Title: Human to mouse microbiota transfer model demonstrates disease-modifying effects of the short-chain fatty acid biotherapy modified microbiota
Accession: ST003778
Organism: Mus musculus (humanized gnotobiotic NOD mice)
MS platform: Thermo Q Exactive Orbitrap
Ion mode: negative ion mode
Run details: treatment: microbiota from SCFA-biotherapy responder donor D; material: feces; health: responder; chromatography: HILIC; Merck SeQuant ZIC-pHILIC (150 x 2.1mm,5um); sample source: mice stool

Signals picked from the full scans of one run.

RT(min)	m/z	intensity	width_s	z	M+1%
10.63	122.0245	3.9e5	12	-	-
10.65	202.0460	2.4e6	19	-	-
10.65	345.0798	2.2e6	11	-	-
10.65	537.1240	1.9e6	24	1	40
10.65	87.0087	1.1e6	14	-	-
10.65	181.0868	7.0e5	30	-	-
10.65	139.0510	5.5e5	30	-	-
10.65	152.0084	4.8e5	12	-	-
10.65	158.0820	4.4e5	25	-	-
10.65	480.1704	4.2e5	18	-	-
10.65	241.0720	4.1e5	7	-	-
10.65	90.9712	4.1e5	11	-	-
10.65	215.0661	4.0e5	18	-	-
10.66	778.2671	9.7e5	20	-	-
10.66	150.0557	5.9e5	17	-	-
10.66	367.1142	4.6e5	16	-	-
10.66	217.0822	3.7e5	13	-	-
10.68	243.0173	7.7e5	20	-	-
10.68	248.0172	7.7e5	15	-	-
10.68	363.1407	6.0e5	30	-	-
10.68	342.1485	4.5e5	6	-	-
10.68	354.1307	3.8e5	12	-	-
10.68	170.5613	3.7e5	8	-	-
10.68	283.0672	3.6e5	4	-	-
10.69	237.0614	2.0e6	12	-	-
10.69	189.0878	1.4e6	25	-	-
10.69	361.1133	1.2e6	15	-	-
10.69	431.1072	7.4e5	7	-	-
10.69	294.0983	7.4e5	32	-	-
10.69	389.1237	4.8e5	15	-	-
10.69	215.1032	4.6e5	8	-	-
10.69	282.0969	3.5e5	5	-	-
10.71	595.1291	2.5e6	30	1	29
10.71	297.0612	2.4e6	31	-	-
10.71	149.0453	2.3e6	22	-	-
10.71	125.8997	6.1e5	221	-	-
10.71	130.0508	4.0e5	20	-	-
10.71	241.1202	3.4e5	5	-	-
10.72	185.0565	1.3e6	25	-	-
10.72	238.0716	1.1e6	26	-	-
10.72	221.0120	7.2e5	15	-	-
10.72	490.2037	6.2e5	6	-	-
10.72	136.0400	5.0e5	40	-	-
10.72	163.0794	3.7e5	6	-	-
10.74	579.1459	1.6e6	13	-	-
10.74	327.1192	1.2e6	15	-	-
10.74	339.0716	8.8e5	24	-	-
10.74	173.0930	8.7e5	16	-	-
10.74	470.1519	8.2e5	10	-	-
10.74	258.0613	8.2e5	32	-	-
10.74	165.0024	4.6e5	5	-	-
10.74	270.1102	4.1e5	22	-	-
10.75	341.1473	1.8e6	47	-	-
10.75	187.0722	1.7e6	14	-	-
10.75	224.0926	1.3e6	17	-	-
10.75	211.0612	8.4e5	25	-	-
10.75	350.1331	3.8e5	6	-	-
10.77	530.1500	1.9e6	10	-	-
10.77	167.0018	1.2e6	16	-	-
10.77	180.0663	9.3e5	12	-	-
10.77	214.0824	6.9e5	25	-	-
10.77	177.5693	6.2e5	25	-	-
10.78	205.0350	1.4e6	16	-	-
10.78	113.0242	1.0e6	19	-	-
10.78	291.0907	7.7e5	17	-	-
10.78	297.5630	6.9e5	14	-	-
10.78	343.1136	6.1e5	12	-	-
10.78	328.1513	5.2e5	54	-	-
10.80	206.0189	2.7e6	7	-	-
10.80	269.0424	2.6e6	19	1	21
10.80	339.0925	2.5e6	20	1	21
10.80	215.0825	2.2e6	18	-	-
10.80	93.0449	1.4e6	28	-	-
10.80	303.0715	1.3e6	31	-	-
10.80	157.0617	8.3e5	15	-	-
10.80	412.1731	6.4e5	7	-	-
10.80	119.0499	4.0e5	8	-	-
10.81	160.0400	2.8e6	17	-	-
10.81	180.9811	1.7e6	15	-	-
10.81	142.5428	1.6e6	14	-	-
10.81	135.0660	1.1e6	21	-	-
10.81	438.1031	9.9e5	16	-	-
10.81	209.0536	6.9e5	18	-	-
10.81	205.9678	6.6e5	6	-	-
10.81	298.1047	6.6e5	15	-	-
10.81	94.0296	5.8e5	19	-	-
10.81	463.0872	5.0e5	26	-	-
10.81	157.0133	4.3e5	23	-	-
10.83	475.1290	1.0e6	10	-	-
10.83	111.0197	8.4e5	10	-	-
10.83	197.0565	8.2e5	8	-	-
10.83	368.0977	8.2e5	24	-	-
10.83	222.0076	7.5e5	15	-	-
10.83	206.1238	5.9e5	15	-	-
10.83	193.0174	5.2e5	12	-	-
10.83	259.0455	5.0e5	15	-	-
10.83	232.0281	4.8e5	6	-	-
10.83	207.0085	4.8e5	6	-	-
10.83	470.1868	4.6e5	12	-	-
10.83	123.0324	4.5e5	19	-	-
10.83	92.0653	4.4e5	16	-	-
10.83	96.9593	4.0e5	10	-	-
10.85	242.0223	2.9e6	15	-	-
10.85	535.1529	2.0e6	11	-	-
10.85	194.0568	1.6e6	22	-	-
10.85	229.0186	1.6e6	22	-	-
10.85	155.0096	1.5e6	13	-	-
10.85	151.0398	1.5e6	15	-	-
10.85	153.0289	1.4e6	16	-	-
10.85	136.0343	9.1e5	13	-	-
10.85	339.1307	8.9e5	31	-	-
10.85	134.0608	8.0e5	14	-	-
10.85	138.0559	6.3e5	17	-	-
10.85	365.1338	5.8e5	17	-	-
10.85	557.1344	5.1e5	11	-	-
10.85	217.0353	4.9e5	9	-	-
10.85	190.0509	4.8e5	35	-	-
10.85	201.0767	4.7e5	26	-	-
10.86	435.0797	1.9e6	13	1	47
10.86	187.0610	1.5e6	33	-	-
10.86	244.0189	1.0e6	11	-	-
10.86	303.1199	8.3e5	66	-	-
10.86	322.0930	8.0e5	26	-	-
10.86	248.0772	7.3e5	62	-	-
10.86	255.0980	6.6e5	13	-	-
10.86	398.0544	6.6e5	13	-	-
10.86	256.2359	5.3e5	11	-	-
10.86	457.0631	5.0e5	10	-	-
10.86	132.0451	4.7e5	12	-	-
10.86	428.1190	4.6e5	11	-	-
10.88	268.0199	2.0e6	18	-	-
10.88	496.1071	1.8e6	13	-	-
10.88	288.1087	1.2e6	43	-	-
10.88	329.0475	1.2e6	15	-	-
10.88	169.0504	8.4e5	19	-	-
10.88	429.1981	7.4e5	41	-	-
10.88	432.0594	7.0e5	15	-	-
10.88	118.0294	6.0e5	11	-	-
10.88	332.1461	5.9e5	15	-	-
10.88	198.0766	4.6e5	13	-	-
10.88	105.0189	3.8e5	6	-	-
10.89	282.0287	3.0e6	15	-	-
10.89	206.0719	2.2e6	15	-	-
10.89	293.1135	1.4e6	6	-	-
10.89	473.1415	1.3e6	14	-	-
10.89	264.0735	1.2e6	25	-	-
10.89	123.0557	8.3e5	20	-	-
10.89	495.1234	7.5e5	14	-	-
10.89	346.1616	7.0e5	63	-	-
10.89	300.1378	6.4e5	15	-	-
10.89	232.0722	6.1e5	11	-	-
10.89	121.0292	5.9e5	16	-	-
10.89	96.9589	5.8e5	6	-	-
10.89	144.0450	5.6e5	14	-	-
10.89	244.0941	5.4e5	13	-	-
10.89	270.1105	5.3e5	13	-	-
10.91	188.0351	1.8e6	15	-	-
10.91	131.0347	1.4e6	24	-	-
10.91	334.1041	1.2e6	14	-	-
10.91	534.1689	1.1e6	9	-	-
10.91	123.9019	9.8e5	209	-	-
10.91	223.0826	7.6e5	20	-	-
10.91	158.0640	7.1e5	14	-	-
10.91	353.0988	7.0e5	8	-	-
10.91	392.0974	5.9e5	18	-	-
10.91	384.0930	5.1e5	11	-	-
10.91	330.1669	4.8e5	41	-	-
10.91	257.0779	4.1e5	15	-	-
10.92	203.0670	2.1e6	17	-	-
10.92	350.0710	1.7e6	15	-	-
10.92	288.0710	1.4e6	21	-	-
10.92	318.0828	1.2e6	19	-	-
10.92	389.1559	1.0e6	15	-	-
10.92	225.0768	8.6e5	18	-	-
10.92	199.0724	8.3e5	22	-	-
10.92	286.1054	7.3e5	7	-	-
10.92	476.1202	6.7e5	11	-	-
10.92	116.0715	5.7e5	24	-	-
10.92	250.0934	5.5e5	61	-	-
10.92	271.0815	5.2e5	16	-	-
10.94	206.0078	2.3e6	17	-	-
10.94	433.0881	1.4e6	18	-	-
10.94	271.0935	9.2e5	28	-	-
10.94	397.1607	8.8e5	32	-	-
10.94	189.0769	6.7e5	30	-	-
10.94	265.0930	5.5e5	34	-	-
10.94	315.1196	5.2e5	33	-	-
10.95	305.1252	2.4e6	15	-	-
10.95	267.0937	2.3e6	20	-	-
10.95	276.0979	7.2e5	14	-	-
10.95	196.0283	7.0e5	11	-	-
10.95	327.0520	5.5e5	12	-	-
10.95	310.0179	5.2e5	14	-	-
10.95	297.1444	4.9e5	7	-	-
10.95	180.0776	4.4e5	14	-	-
10.95	253.1191	4.0e5	23	-	-
10.97	365.0985	1.7e6	12	-	-
10.97	563.1393	1.4e6	19	-	-
10.97	272.1253	1.2e6	25	-	-
10.97	179.0019	7.0e5	13	-	-
10.97	250.0387	6.3e5	20	-	-
10.97	328.0633	6.2e5	9	-	-
10.97	443.1770	5.2e5	25	-	-
10.97	467.1305	4.7e5	6	-	-
10.97	147.0661	4.4e5	25	-	-
10.97	213.0409	3.9e5	25	-	-
10.97	173.0453	3.7e5	15	-	-
10.97	147.0493	3.6e5	8	-	-
10.98	299.1364	2.8e6	15	-	-
10.98	317.1349	2.0e6	15	1	17
10.98	175.0246	1.4e6	17	-	-
10.98	369.1413	7.0e5	56	-	-
10.98	247.0823	5.8e5	17	-	-
10.98	242.0670	5.5e5	23	-	-
10.98	167.0349	4.2e5	19	-	-
10.98	333.1299	4.1e5	19	-	-
10.98	382.1727	4.0e5	11	-	-
11.00	137.1043	2.0e6	15	-	-
11.00	166.0544	1.3e6	216	-	-
11.00	171.1024	9.2e5	59	-	-
11.00	322.1154	7.9e5	24	-	-
11.00	150.0419	6.0e5	17	-	-
11.00	284.1251	5.2e5	9	-	-
11.00	214.0449	4.6e5	5	-	-
11.00	364.1234	3.9e5	13	-	-
11.00	227.0665	3.7e5	9	-	-
11.00	167.0020	3.5e5	6	-	-
11.01	120.0502	1.6e6	10	-	-
11.03	259.0933	1.6e6	15	-	-
11.03	323.0775	7.6e5	27	-	-
11.03	144.0300	5.4e5	16	-	-
11.03	108.0503	5.1e5	12	-	-
11.03	248.0175	4.5e5	10	-	-
11.03	200.0926	4.1e5	38	-	-
11.04	261.0616	6.2e5	22	-	-
11.04	159.0664	3.7e5	31	-	-
11.04	259.1181	3.5e5	62	-	-
11.04	219.1753	3.4e5	140	-	-
11.06	313.1170	7.1e5	10	-	-
11.06	309.1451	4.3e5	13	-	-
11.06	138.0195	3.5e5	23	-	-
11.07	231.0506	3.1e6	19	-	-
11.07	254.1030	1.0e6	24	-	-
11.07	181.0869	9.7e5	15	-	-
11.07	223.0612	6.0e5	23	-	-
11.07	283.0935	5.7e5	14	-	-
11.07	307.1039	4.8e5	37	-	-
11.07	564.1428	4.0e5	15	-	-
11.07	283.1299	3.8e5	17	-	-
11.07	301.1405	3.8e5	15	-	-
11.07	204.0594	3.7e5	12	-	-
11.09	214.0719	2.7e6	25	-	-
11.09	147.0303	2.3e6	26	-	-
11.09	182.0127	1.0e6	15	-	-
11.09	211.0721	6.2e5	16	-	-
11.09	197.0219	5.1e5	18	-	-
11.09	273.0869	4.5e5	12	-	-
11.09	130.0508	4.5e5	25	-	-
11.09	297.1088	3.7e5	6	-	-
11.09	198.0402	3.7e5	13	-	-
11.10	316.1512	5.9e5	56	-	-
11.10	325.1159	4.8e5	31	-	-
11.10	385.1724	4.6e5	21	-	-
11.10	213.0516	4.0e5	15	-	-
11.10	282.2517	3.5e5	32	-	-
11.12	276.0734	2.4e6	16	-	-
11.12	445.1391	9.0e5	14	-	-
11.12	261.1343	6.5e5	12	-	-
11.12	252.0873	6.1e5	95	-	-
11.12	298.0557	4.1e5	17	-	-
11.12	221.0303	3.6e5	10	-	-
11.13	174.0770	3.1e6	16	1	10
11.13	115.0035	7.3e5	26	-	-
11.13	285.0611	6.4e5	32	-	-
11.13	173.5397	5.1e5	15	-	-
11.15	204.0301	2.3e6	15	-	-
11.15	277.1289	1.1e6	24	-	-
11.15	360.1418	7.8e5	15	-	-
11.15	250.0723	5.4e5	15	-	-
11.15	137.0243	5.2e5	10	-	-
11.15	251.0229	3.9e5	15	-	-
11.16	181.0597	5.0e5	15	-	-
11.16	513.1382	3.4e5	13	-	-
11.18	182.0570	1.5e6	22	-	-
11.18	191.0824	1.1e6	18	-	-
11.18	179.0823	1.0e6	16	-	-
11.18	332.0774	9.5e5	15	-	-
11.18	325.0981	5.5e5	17	-	-
11.19	309.1068	3.2e6	17	-	-
11.19	184.0613	1.7e6	20	-	-
11.19	218.0666	1.3e6	28	-	-
11.19	246.0618	1.1e6	14	-	-
11.19	197.0929	7.2e5	22	-	-
11.19	421.1341	5.1e5	50	-	-
11.19	362.1832	3.6e5	12	-	-
11.19	216.0598	3.4e5	15	-	-
11.21	202.0178	2.7e6	15	1	11
11.21	239.1036	1.6e6	18	-	-
11.21	350.1200	8.0e5	23	-	-
11.21	470.1880	5.9e5	32	-	-
11.21	268.0822	5.1e5	28	-	-
11.21	455.0964	4.3e5	13	-	-
11.21	171.0773	4.1e5	16	-	-
11.21	212.0672	4.0e5	25	-	-
11.21	243.0614	3.4e5	23	-	-
11.22	273.0613	1.6e6	38	-	-
11.22	323.1237	6.8e5	19	-	-
11.22	427.1385	5.9e5	14	-	-
11.22	194.5617	4.4e5	14	-	-
11.22	259.0710	4.1e5	17	-	-
11.22	217.1190	3.9e5	25	-	-
11.24	137.0355	1.2e6	18	-	-
11.24	184.0250	6.2e5	24	-	-
11.24	189.0332	6.1e5	16	-	-
11.24	118.9419	5.9e5	13	-	-
11.24	296.0998	5.4e5	20	-	-
11.24	261.0818	4.4e5	16	-	-
11.24	291.0720	4.1e5	20	-	-
11.25	122.9756	2.0e6	14	-	-
11.25	197.0125	1.2e6	17	-	-
11.25	219.0509	1.1e6	25	-	-
11.25	233.0777	1.0e6	22	-	-
11.25	152.0022	4.7e5	14	-	-
11.27	281.1143	2.3e6	28	1	14
11.27	89.0242	1.4e6	26	-	-
11.27	93.0450	1.3e6	13	-	-
11.27	310.1105	4.8e5	13	-	-
11.29	189.0879	1.2e6	25	-	-
11.29	397.1863	4.7e5	17	-	-
11.29	140.0536	3.7e5	11	-	-
11.30	446.1774	1.7e6	16	1	25
11.30	413.1682	1.2e6	22	1	19
11.30	181.0176	5.6e5	13	-	-
11.30	333.0953	5.5e5	13	-	-
11.32	269.1142	1.1e6	30	-	-
11.32	102.0195	7.2e5	19	-	-
11.32	220.0200	5.0e5	17	-	-
11.32	415.1775	4.4e5	24	-	-
11.33	319.0609	1.0e6	16	-	-
11.33	293.0880	5.4e5	89	-	-
11.33	222.0981	5.1e5	23	-	-
11.33	152.0356	4.6e5	16	-	-
11.33	156.0777	4.2e5	14	-	-
11.33	385.0812	3.7e5	15	-	-
11.33	401.0736	3.6e5	16	-	-
11.35	128.0352	3.0e6	44	1	6
11.35	180.0277	1.4e6	16	-	-
11.35	188.0563	8.1e5	32	-	-
11.35	242.0283	4.9e5	16	-	-
11.35	150.0394	4.3e5	12	-	-
11.36	449.1291	1.4e6	22	1	27
11.36	176.0021	7.6e5	14	-	-
11.36	214.0830	6.3e5	23	-	-
11.36	196.0283	3.4e5	12	-	-
11.38	292.0823	4.6e5	27	-	-
11.38	343.1132	3.7e5	13	-	-
11.38	165.0766	3.4e5	21	-	-
11.39	294.0631	3.7e5	18	-	-
11.41	365.1350	5.4e5	29	-	-
11.42	300.1204	1.4e6	47	1	18
11.42	193.0172	5.8e5	12	-	-
11.42	355.1017	4.4e5	20	-	-
11.42	364.1158	4.0e5	9	-	-
11.42	154.0572	3.7e5	11	-	-
11.42	261.0983	3.6e5	29	-	-
11.42	293.1082	3.4e5	5	-	-
11.44	282.0288	1.4e6	15	-	-
11.44	373.2080	5.4e5	22	-	-
11.44	279.0978	3.8e5	35	-	-
11.44	171.0662	3.8e5	31	-	-
11.45	244.0824	1.7e6	37	-	-
11.45	320.0984	7.1e5	23	-	-
11.45	273.1333	4.9e5	15	-	-
11.45	177.0286	4.0e5	20	-	-
11.47	219.0873	7.2e5	25	-	-
11.47	209.0124	6.4e5	29	-	-
11.47	184.0727	3.8e5	16	-	-
11.48	191.0559	1.6e6	119	-	-
11.48	257.0663	1.2e6	24	-	-
11.48	219.0984	4.9e5	33	-	-
11.50	236.0233	4.9e5	13	-	-
11.51	389.1726	6.9e5	17	-	-
11.51	278.1243	6.4e5	16	-	-
11.51	325.1529	5.4e5	38	-	-
11.51	143.0587	4.6e5	12	-	-
11.51	193.0352	4.5e5	22	-	-
11.53	327.0717	1.9e6	15	1	13
11.53	232.0825	1.5e6	44	-	-
11.53	292.0496	1.2e6	15	-	-
11.54	186.0766	9.4e5	38	-	-
11.54	223.0458	9.4e5	15	-	-
11.54	185.0930	9.3e5	22	-	-
11.54	258.1094	6.0e5	37	-	-
11.54	267.0489	5.6e5	23	-	-
11.54	239.0675	5.5e5	15	-	-
11.54	187.0248	4.2e5	25	-	-
11.54	330.0495	4.1e5	9	-	-
11.56	172.0615	1.2e6	21	-	-
11.56	313.1027	7.3e5	33	-	-
11.57	225.0644	9.1e5	17	-	-
